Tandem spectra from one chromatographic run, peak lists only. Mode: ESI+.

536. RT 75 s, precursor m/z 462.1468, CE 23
228.9703 Th / 100
74.9316 Th / 19
197.9622 Th / 18
234.8447 Th / 18
390.4521 Th / 17
233.1126 Th / 17
263.2051 Th / 17
61.8933 Th / 16
302.3264 Th / 16
80.0833 Th / 16

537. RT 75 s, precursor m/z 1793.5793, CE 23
228.9671 Th / 100
1252.1562 Th / 85
813.4800 Th / 73
1028.7671 Th / 70
297.7460 Th / 68
532.9614 Th / 67
226.9613 Th / 66

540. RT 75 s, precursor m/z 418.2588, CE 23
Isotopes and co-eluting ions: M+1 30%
228.9698 Th / 100
83.9094 Th / 54
91.9895 Th / 53
388.2881 Th / 52
88.9781 Th / 51

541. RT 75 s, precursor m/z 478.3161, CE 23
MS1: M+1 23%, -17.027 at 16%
202.0892 Th / 100
133.0187 Th / 56
475.3535 Th / 49
229.2779 Th / 48
56.0868 Th / 45

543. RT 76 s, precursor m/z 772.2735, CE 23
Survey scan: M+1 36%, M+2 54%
295.1042 Th / 100
660.7936 Th / 87
212.8696 Th / 83
80.9481 Th / 80
82.0957 Th / 76
123.8656 Th / 75
126.1306 Th / 74
168.2090 Th / 74
250.1582 Th / 74
557.5037 Th / 73
109.8633 Th / 72
131.1326 Th / 70

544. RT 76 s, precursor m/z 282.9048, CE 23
150.1769 Th / 100
93.8841 Th / 85
102.9791 Th / 83

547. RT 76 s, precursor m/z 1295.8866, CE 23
170.6360 Th / 100
212.6757 Th / 90
484.0844 Th / 84
267.5510 Th / 81

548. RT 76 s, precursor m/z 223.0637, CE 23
223.0634 Th / 100
142.1432 Th / 20
175.9430 Th / 17
65.0727 Th / 17
203.0706 Th / 15
98.9523 Th / 14

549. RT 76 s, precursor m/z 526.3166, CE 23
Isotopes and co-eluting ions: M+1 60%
203.0850 Th / 100
228.9654 Th / 50
452.8541 Th / 25
121.0513 Th / 25
306.8884 Th / 22
73.1040 Th / 21

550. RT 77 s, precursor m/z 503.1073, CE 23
202.0779 Th / 100
299.0618 Th / 50
415.0364 Th / 45
281.0508 Th / 25
315.6662 Th / 21
378.3427 Th / 18
457.8645 Th / 15

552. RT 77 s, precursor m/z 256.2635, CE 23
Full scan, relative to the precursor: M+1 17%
256.2634 Th / 100
202.0779 Th / 1

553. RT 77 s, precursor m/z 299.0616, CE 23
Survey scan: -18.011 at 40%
202.0777 Th / 100
228.9633 Th / 64
225.1277 Th / 33
299.0624 Th / 31
143.8802 Th / 18
274.2038 Th / 16
110.0462 Th / 16
185.1147 Th / 16
95.1009 Th / 14

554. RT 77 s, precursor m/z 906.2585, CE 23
202.0777 Th / 100
355.0714 Th / 73
429.0898 Th / 52
111.9456 Th / 20
435.2190 Th / 19
245.2647 Th / 19
385.7203 Th / 19
295.9088 Th / 19
203.0818 Th / 17

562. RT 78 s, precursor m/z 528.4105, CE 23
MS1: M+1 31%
202.0778 Th / 100
251.0521 Th / 19
414.1847 Th / 19
136.9091 Th / 18
126.0501 Th / 14

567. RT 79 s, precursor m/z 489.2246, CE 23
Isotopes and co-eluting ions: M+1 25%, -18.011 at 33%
489.2254 Th / 100
202.0780 Th / 38
400.9849 Th / 9
193.0605 Th / 7
312.7794 Th / 6
333.8171 Th / 6
394.0968 Th / 6
221.8139 Th / 6
410.3848 Th / 6
140.8401 Th / 6
70.9309 Th / 6
62.8878 Th / 5

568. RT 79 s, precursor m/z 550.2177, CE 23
202.0781 Th / 100
203.0836 Th / 19
317.2373 Th / 15
494.4851 Th / 15
385.8757 Th / 14
209.2205 Th / 14

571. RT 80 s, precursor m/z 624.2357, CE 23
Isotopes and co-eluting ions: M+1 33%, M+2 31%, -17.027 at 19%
202.0893 Th / 100
609.4774 Th / 55
100.9573 Th / 54
607.9099 Th / 54
361.2279 Th / 53
451.3369 Th / 52
74.8896 Th / 50
157.8383 Th / 49

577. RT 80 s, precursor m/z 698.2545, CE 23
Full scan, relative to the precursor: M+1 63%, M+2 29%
295.1019 Th / 100
228.9601 Th / 95
296.2722 Th / 83
549.0756 Th / 73
77.9801 Th / 70

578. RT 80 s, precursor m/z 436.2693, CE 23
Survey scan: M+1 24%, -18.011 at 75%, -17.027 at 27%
228.9641 Th / 100
373.7606 Th / 75
61.0816 Th / 70
209.2456 Th / 70
250.3084 Th / 68
229.2100 Th / 64

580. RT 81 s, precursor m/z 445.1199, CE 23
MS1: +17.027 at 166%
53.9906 Th / 100
228.9689 Th / 98
55.0751 Th / 90
74.9910 Th / 83
282.2635 Th / 82
166.9830 Th / 76

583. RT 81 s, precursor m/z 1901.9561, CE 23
228.9661 Th / 100
466.2602 Th / 16
936.2295 Th / 14
864.8471 Th / 14
1161.3157 Th / 13
547.4701 Th / 13
317.5558 Th / 12
187.9764 Th / 12
179.8005 Th / 12
284.9762 Th / 11

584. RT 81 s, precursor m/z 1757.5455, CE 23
202.0892 Th / 100
1323.9442 Th / 66
1414.8665 Th / 65
1595.8174 Th / 63
186.4996 Th / 62
210.6448 Th / 56
284.2615 Th / 53
359.8732 Th / 52
150.7004 Th / 50
415.9797 Th / 50

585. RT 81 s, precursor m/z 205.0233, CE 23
205.0232 Th / 100
88.9782 Th / 22
202.0658 Th / 18
202.0893 Th / 16
95.0725 Th / 9
46.9190 Th / 8

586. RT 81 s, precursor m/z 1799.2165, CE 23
202.0892 Th / 100
451.2654 Th / 80
247.3249 Th / 80
558.8622 Th / 76
482.0968 Th / 75
301.5995 Th / 72
165.1693 Th / 69
266.2702 Th / 69
161.6449 Th / 68
273.7414 Th / 67
343.8380 Th / 62

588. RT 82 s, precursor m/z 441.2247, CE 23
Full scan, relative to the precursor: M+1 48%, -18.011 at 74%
441.2245 Th / 100
318.7927 Th / 24
319.7948 Th / 18
364.7907 Th / 12
336.8029 Th / 9
363.7899 Th / 9
382.8034 Th / 8
409.7888 Th / 8
337.8036 Th / 8
260.8692 Th / 5
188.9284 Th / 5
50.0454 Th / 4
61.9707 Th / 4
64.9472 Th / 4

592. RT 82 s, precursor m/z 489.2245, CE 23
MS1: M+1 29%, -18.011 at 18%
444.1571 Th / 100
119.9617 Th / 99
260.0000 Th / 95
66.0405 Th / 92
240.7794 Th / 91
127.8600 Th / 91
385.6848 Th / 90
360.1880 Th / 89
116.8514 Th / 86
117.9528 Th / 85

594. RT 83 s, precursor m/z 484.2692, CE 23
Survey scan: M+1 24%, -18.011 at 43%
484.2750 Th / 100
63.8968 Th / 27
228.9726 Th / 24
451.1174 Th / 23
384.8710 Th / 23

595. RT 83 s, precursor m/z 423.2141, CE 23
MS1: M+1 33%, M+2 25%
423.2137 Th / 100
202.0893 Th / 10
228.9715 Th / 7
410.1527 Th / 6
301.3348 Th / 6
130.9962 Th / 5
92.9715 Th / 5
51.0402 Th / 5

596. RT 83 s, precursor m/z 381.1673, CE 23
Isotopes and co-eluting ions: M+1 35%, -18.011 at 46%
381.1667 Th / 100
86.0831 Th / 6
360.3541 Th / 5
253.5832 Th / 5
76.6928 Th / 5
106.6751 Th / 5
132.6867 Th / 5
80.8058 Th / 5
213.7186 Th / 5
152.4630 Th / 5
81.4122 Th / 4
91.6047 Th / 4
94.3652 Th / 4

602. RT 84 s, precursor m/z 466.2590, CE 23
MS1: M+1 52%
228.9748 Th / 100
202.1531 Th / 71
228.9615 Th / 60
454.4007 Th / 58
425.1384 Th / 57
379.9558 Th / 56
146.0827 Th / 55
268.7348 Th / 54

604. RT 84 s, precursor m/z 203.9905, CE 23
203.9906 Th / 100
72.0350 Th / 34
61.9531 Th / 31

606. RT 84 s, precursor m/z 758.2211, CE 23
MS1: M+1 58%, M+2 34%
299.0615 Th / 100
503.1073 Th / 61
429.0883 Th / 50
281.0506 Th / 37
355.0691 Th / 36
415.0374 Th / 35
359.0279 Th / 31
239.0951 Th / 19
221.0848 Th / 14
149.0452 Th / 14
295.1038 Th / 13
167.0555 Th / 12
202.0892 Th / 9
225.0431 Th / 9
341.0184 Th / 7
80.9477 Th / 7
84.9388 Th / 6
82.9450 Th / 6
758.2228 Th / 6
135.0182 Th / 5
440.2446 Th / 5
389.1488 Th / 5
280.1285 Th / 5
376.7744 Th / 5
294.2231 Th / 4
383.8538 Th / 4
107.0795 Th / 4

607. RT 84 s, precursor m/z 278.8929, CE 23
202.0892 Th / 100
80.9480 Th / 84
252.3015 Th / 58
262.9456 Th / 56
114.9644 Th / 55
267.0805 Th / 54
204.9782 Th / 52
261.1500 Th / 48

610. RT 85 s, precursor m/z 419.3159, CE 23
202.0892 Th / 100
371.3590 Th / 54
213.9571 Th / 50
53.9841 Th / 49
61.9401 Th / 46
69.0097 Th / 42

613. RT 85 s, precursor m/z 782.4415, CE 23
432.6935 Th / 100
430.6967 Th / 79
490.6524 Th / 76
548.6108 Th / 71
488.6554 Th / 41
550.6081 Th / 41
608.5657 Th / 32
434.6909 Th / 28
372.7384 Th / 28
606.5701 Th / 26
374.7349 Th / 23
546.6154 Th / 22
256.8205 Th / 20
314.7801 Th / 17
428.7014 Th / 14
254.8239 Th / 13
312.7828 Th / 10
316.7779 Th / 9
258.8188 Th / 8
370.7419 Th / 8
666.5268 Th / 8
604.5730 Th / 8
198.8627 Th / 7
196.8660 Th / 7
664.5270 Th / 6
82.9451 Th / 6
228.9682 Th / 6
376.7322 Th / 6

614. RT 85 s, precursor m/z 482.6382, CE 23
202.0893 Th / 100
306.7647 Th / 80
113.8395 Th / 66
227.2456 Th / 64
479.8840 Th / 61
129.8620 Th / 61
84.9674 Th / 58
333.8204 Th / 57
212.1857 Th / 57
120.0324 Th / 55
213.9551 Th / 55
205.0239 Th / 50

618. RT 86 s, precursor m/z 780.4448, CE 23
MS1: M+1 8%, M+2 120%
430.6966 Th / 100
488.6551 Th / 69
546.6141 Th / 58
432.6935 Th / 56
548.6108 Th / 54
490.6523 Th / 45
428.7002 Th / 36
606.5688 Th / 33
372.7382 Th / 32
256.8209 Th / 22
254.8236 Th / 21
604.5731 Th / 17
314.7791 Th / 17
370.7408 Th / 17
486.6600 Th / 17
312.7819 Th / 11
664.5260 Th / 10
196.8657 Th / 9
544.6170 Th / 9
316.7774 Th / 7
374.7355 Th / 6
198.8626 Th / 5
228.9727 Th / 5
228.9590 Th / 5
202.0893 Th / 4
372.7667 Th / 4
82.9451 Th / 4
662.5320 Th / 3

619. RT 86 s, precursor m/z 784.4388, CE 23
432.6936 Th / 100
550.6072 Th / 71
434.6903 Th / 67
490.6516 Th / 60
430.6962 Th / 51
548.6105 Th / 44
374.7347 Th / 35
608.5646 Th / 28
552.6044 Th / 27
256.8205 Th / 25
372.7379 Th / 21
258.8176 Th / 18
314.7793 Th / 17
488.6561 Th / 16
610.5616 Th / 16
436.6878 Th / 13
376.7321 Th / 12
316.7768 Th / 11
606.5678 Th / 11
82.9450 Th / 10
254.8241 Th / 10
198.8622 Th / 9
228.9641 Th / 8
546.6130 Th / 8
318.7740 Th / 6
666.5236 Th / 6
260.8148 Th / 5
668.5228 Th / 5

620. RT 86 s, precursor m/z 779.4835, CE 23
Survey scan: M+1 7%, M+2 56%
430.6962 Th / 100
546.6143 Th / 50
488.6559 Th / 49
548.6098 Th / 45
432.6924 Th / 34
490.6520 Th / 34
228.9642 Th / 32
606.5705 Th / 30
256.8210 Th / 28
372.7386 Th / 25
428.6997 Th / 24
202.0890 Th / 21
314.7791 Th / 20
254.8247 Th / 20
486.6609 Th / 17
82.9450 Th / 16
604.5727 Th / 15
312.7823 Th / 12
430.7296 Th / 12
685.2189 Th / 10
241.2856 Th / 10
146.9580 Th / 9
134.1664 Th / 9
190.8025 Th / 9

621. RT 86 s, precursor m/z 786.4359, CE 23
434.6904 Th / 100
432.6937 Th / 82
552.6036 Th / 71
550.6079 Th / 67
436.6880 Th / 44
490.6515 Th / 37
374.7350 Th / 34
256.8207 Th / 33
610.5622 Th / 33
376.7311 Th / 26
258.8175 Th / 25
608.5662 Th / 19
430.6973 Th / 18
82.9450 Th / 16
548.6103 Th / 16
314.7802 Th / 14
228.9662 Th / 14
318.7742 Th / 14
668.5226 Th / 14
316.7780 Th / 14
612.5609 Th / 13
198.8620 Th / 12
372.7370 Th / 11
554.6008 Th / 10
202.0890 Th / 10
200.8594 Th / 9
488.6559 Th / 7
254.8248 Th / 7

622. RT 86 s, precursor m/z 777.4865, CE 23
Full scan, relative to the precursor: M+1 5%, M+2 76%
430.6973 Th / 100
488.6566 Th / 81
428.7000 Th / 79
546.6141 Th / 70
486.6593 Th / 53
312.7836 Th / 49
202.0890 Th / 45
372.7360 Th / 40
196.8653 Th / 35
544.6163 Th / 35
604.5708 Th / 33
357.8561 Th / 26
228.9694 Th / 25
313.9027 Th / 24
293.9181 Th / 22

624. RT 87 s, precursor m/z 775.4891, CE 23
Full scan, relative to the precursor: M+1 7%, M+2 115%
228.9721 Th / 100
544.6173 Th / 73
114.9901 Th / 64
397.8229 Th / 62
83.9947 Th / 57

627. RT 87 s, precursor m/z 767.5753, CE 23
228.9667 Th / 100
149.3436 Th / 30
126.4647 Th / 30
153.4542 Th / 29
122.7764 Th / 29

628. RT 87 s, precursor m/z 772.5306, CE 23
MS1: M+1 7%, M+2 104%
424.6798 Th / 100
366.7217 Th / 71
481.1384 Th / 69
734.3820 Th / 68
227.9713 Th / 61
114.0948 Th / 59

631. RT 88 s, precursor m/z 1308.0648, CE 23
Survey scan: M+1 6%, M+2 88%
782.4406 Th / 100
780.4433 Th / 59
784.4374 Th / 58
786.4353 Th / 16
778.4469 Th / 15
958.3124 Th / 14
956.3181 Th / 11
960.3124 Th / 6
664.5274 Th / 5
1016.2677 Th / 4
666.5239 Th / 4
228.9697 Th / 4
954.3176 Th / 3

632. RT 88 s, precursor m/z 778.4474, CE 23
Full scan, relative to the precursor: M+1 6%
430.6963 Th / 100
488.6551 Th / 98
546.6132 Th / 91
428.6997 Th / 88
486.6596 Th / 47
604.5726 Th / 41
544.6174 Th / 37
370.7403 Th / 32
254.8233 Th / 30
372.7383 Th / 30
312.7828 Th / 18
662.5300 Th / 15
602.5748 Th / 13
196.8654 Th / 11
256.8208 Th / 9
228.9712 Th / 8
314.7783 Th / 7
198.8630 Th / 6
426.6780 Th / 5
82.9451 Th / 5
440.3734 Th / 4
228.9580 Th / 4
472.8860 Th / 3
506.5471 Th / 3
210.9822 Th / 3
251.1574 Th / 3
491.7486 Th / 3

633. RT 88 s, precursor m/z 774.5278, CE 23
228.9660 Th / 100
424.6804 Th / 49
592.8275 Th / 17
323.9107 Th / 16
101.1169 Th / 15

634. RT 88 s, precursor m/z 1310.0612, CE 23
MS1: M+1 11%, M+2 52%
784.4380 Th / 100
782.4412 Th / 98
786.4347 Th / 44
780.4443 Th / 39
958.3141 Th / 15
960.3090 Th / 15
788.4318 Th / 9
778.4466 Th / 8
962.3089 Th / 6
668.5247 Th / 5
1018.2704 Th / 5
666.5242 Th / 5
956.3188 Th / 5
1016.2714 Th / 4

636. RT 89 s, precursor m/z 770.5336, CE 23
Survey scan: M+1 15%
228.9642 Th / 100
259.6937 Th / 26
169.2147 Th / 25

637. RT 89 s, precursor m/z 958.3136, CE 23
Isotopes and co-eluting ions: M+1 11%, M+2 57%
666.5249 Th / 100
548.6116 Th / 99
664.5261 Th / 73
550.6077 Th / 68
606.5698 Th / 63
782.4383 Th / 48
668.5223 Th / 46
490.6540 Th / 46
608.5665 Th / 42
432.6946 Th / 40
546.6127 Th / 35
784.4404 Th / 30
724.4825 Th / 30
488.6567 Th / 25
228.9606 Th / 22
726.4833 Th / 19
552.6047 Th / 18
430.6970 Th / 18
434.6908 Th / 16
662.5304 Th / 16
372.7388 Th / 14
722.4829 Th / 14
256.8213 Th / 14
202.0892 Th / 13
374.7366 Th / 12
780.4423 Th / 12
604.5737 Th / 11
610.5653 Th / 10

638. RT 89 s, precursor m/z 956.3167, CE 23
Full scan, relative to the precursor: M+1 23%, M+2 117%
664.5278 Th / 100
548.6111 Th / 81
546.6143 Th / 56
666.5247 Th / 52
606.5692 Th / 46
782.4402 Th / 44
662.5319 Th / 39
490.6520 Th / 38
604.5720 Th / 36
780.4456 Th / 33
432.6917 Th / 31
550.6077 Th / 30
488.6566 Th / 24
430.6961 Th / 24
608.5669 Th / 20
428.7002 Th / 13
724.4827 Th / 13
722.4832 Th / 12
254.8246 Th / 12
202.0891 Th / 11
228.9588 Th / 11
228.9724 Th / 11
372.7401 Th / 9
256.8214 Th / 8
544.6190 Th / 8
138.9066 Th / 7
261.8538 Th / 7
720.4880 Th / 7

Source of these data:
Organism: Homo sapiens
Mass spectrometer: Thermo Orbitrap Exploris 240
Time: 24 hours post infection
Treatment: mock infection
Strain: HFF-hTERT fibroblasts
Material: cultured fibroblast cells
Run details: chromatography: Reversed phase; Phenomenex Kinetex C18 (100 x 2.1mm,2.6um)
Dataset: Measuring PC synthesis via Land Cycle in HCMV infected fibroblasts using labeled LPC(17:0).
